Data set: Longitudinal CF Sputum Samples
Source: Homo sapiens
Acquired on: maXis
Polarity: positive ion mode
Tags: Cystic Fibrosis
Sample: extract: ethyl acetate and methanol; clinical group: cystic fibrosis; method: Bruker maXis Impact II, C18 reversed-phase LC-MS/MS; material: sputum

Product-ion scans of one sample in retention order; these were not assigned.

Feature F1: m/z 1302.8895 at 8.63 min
[772.6182, 999];[774.6299, 601];[770.6036, 569];[771.6055, 549];[773.6155, 377];[184.0736, 360];[769.5972, 188];[775.6362, 134];[768.5814, 127];[786.5970, 115];[794.5914, 110];[788.6111, 103];[766.5676, 100];[744.5842, 92];[767.5592, 92];[746.5959, 87];[760.5810, 86];[784.6150, 83];[757.5907, 80];[784.5753, 77];[758.5564, 77];[337.3049, 72]

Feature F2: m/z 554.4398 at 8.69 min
[340.3204, 999];[283.2620, 476];[341.3226, 456];[554.4401, 244];[123.1155, 123];[102.0887, 110];[115.0371, 107];[366.3320, 98];[124.1208, 95];[297.1291, 67];[284.2697, 67];[340.3675, 59];[132.1038, 51];[426.3222, 49];[209.0873, 45];[300.3273, 45];[263.2042, 44];[263.1592, 41];[391.2016, 41];[165.1245, 40];[118.0863, 39];[367.3316, 39]

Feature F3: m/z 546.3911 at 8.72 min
[374.3808, 999];[392.3910, 504];[375.3814, 404];[546.3887, 274];[472.3470, 178];[109.1028, 133];[184.0751, 129];[121.1054, 128];[529.3816, 111];[333.1722, 85];[394.3916, 84];[155.0120, 83];[95.0829, 74];[266.2807, 73];[528.3836, 71];[97.0932, 69];[290.1517, 69];[123.1147, 68];[222.2174, 68];[290.2880, 68];[163.1114, 63];[203.1806, 63]

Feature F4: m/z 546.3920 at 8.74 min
[374.3776, 999];[375.3817, 408];[392.3818, 292];[276.2622, 164];[546.3955, 135];[155.0073, 129];[472.3654, 103];[472.3410, 93];[393.3893, 88];[98.9883, 84];[142.0265, 80];[473.3590, 73];[175.1102, 69];[376.3876, 67];[121.1010, 65];[157.1212, 65];[337.1235, 65];[235.1660, 63];[478.3599, 63];[198.0510, 61];[140.0554, 57];[248.1505, 57]

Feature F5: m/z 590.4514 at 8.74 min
[104.1060, 999];[184.0701, 648];[590.4475, 578];[588.4361, 407];[181.0275, 144];[124.9970, 139];[240.0997, 134];[193.0803, 94];[105.1148, 85];[107.0882, 82];[193.1240, 77];[181.0842, 72];[137.1310, 71];[129.0163, 71];[109.1030, 70];[121.0977, 67];[166.0978, 59];[187.0870, 59];[137.0924, 54];[171.1033, 53];[321.1745, 53];[387.1981, 49]

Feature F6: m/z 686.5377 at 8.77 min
[184.0720, 999];[124.9980, 62];[350.2416, 32];[292.2879, 32];[406.7433, 29];[211.1299, 28];[361.2675, 27];[265.2726, 27];[364.3383, 25];[547.5311, 25];[266.1259, 24];[131.0684, 22];[369.1781, 22];[397.1595, 22];[133.0873, 21];[177.1309, 21];[237.1329, 21];[487.2132, 21];[233.1079, 20]

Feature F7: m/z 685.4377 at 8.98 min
[685.4410, 999];[184.0719, 453];[269.1370, 125];[91.0380, 95];[247.1699, 87];[123.0477, 85];[443.2088, 81];[331.1699, 76];[235.1696, 75];[399.2157, 74];[333.2754, 72];[560.3490, 71];[552.3384, 70];[309.3035, 69];[313.1576, 69];[393.1270, 69];[175.1311, 68];[167.0875, 65];[545.4880, 65];[601.5317, 65];[327.1316, 64];[443.2735, 63]

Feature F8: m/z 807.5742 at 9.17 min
[184.0723, 999];[146.9812, 126];[185.0739, 77];[361.2710, 67];[807.5726, 65];[751.5203, 54];[627.5339, 50];[747.4911, 49];[337.2764, 46];[623.5027, 45];[749.5100, 44];[625.5081, 30];[387.2864, 30];[605.5441, 27];[624.5046, 27];[389.3007, 23];[750.5021, 22];[363.2860, 22];[601.5234, 21];[748.4938, 20]

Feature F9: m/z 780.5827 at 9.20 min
[184.0726, 999];[389.3045, 106];[146.9810, 100];[723.4918, 68];[361.2734, 65];[599.5000, 60];[337.2724, 49];[641.5875, 38];[597.4824, 33];[721.4769, 33];[185.0750, 32];[86.0974, 28];[577.5236, 25];[639.5674, 24];[724.4926, 23];[640.5720, 22];[387.2903, 21]

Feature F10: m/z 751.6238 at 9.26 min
[184.0731, 999];[748.6142, 344];[361.2729, 311];[613.5544, 190];[749.6163, 176];[363.2888, 169];[185.0757, 125];[611.5371, 119];[389.3046, 113];[747.6095, 110];[392.2922, 95];[362.2780, 92];[337.2772, 85];[390.2757, 74];[612.5389, 72];[364.2590, 51];[609.5229, 49];[607.5521, 43];[606.5568, 40];[387.2905, 40];[339.2879, 34];[186.0802, 34]

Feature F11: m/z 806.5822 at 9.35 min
[184.0731, 999];[146.9814, 129];[749.5004, 113];[185.0766, 112];[361.2691, 98];[806.5753, 76];[625.5181, 71];[337.2704, 55];[623.5027, 50];[750.5065, 49];[362.2736, 48];[747.4931, 45];[605.5445, 44];[667.5983, 40];[186.0752, 38];[624.5117, 38];[665.5908, 38];[389.3046, 34];[603.5355, 26];[627.5286, 25];[446.3444, 24];[135.1131, 24]

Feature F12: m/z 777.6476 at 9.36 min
[184.0730, 999];[774.6315, 302];[775.6382, 168];[361.2727, 116];[185.0758, 107];[389.3047, 88];[773.6227, 61];[639.5704, 53];[387.2900, 50];[392.2891, 50];[420.3246, 31];[635.5388, 26];[186.0758, 23];[637.5469, 21];[390.3058, 20]
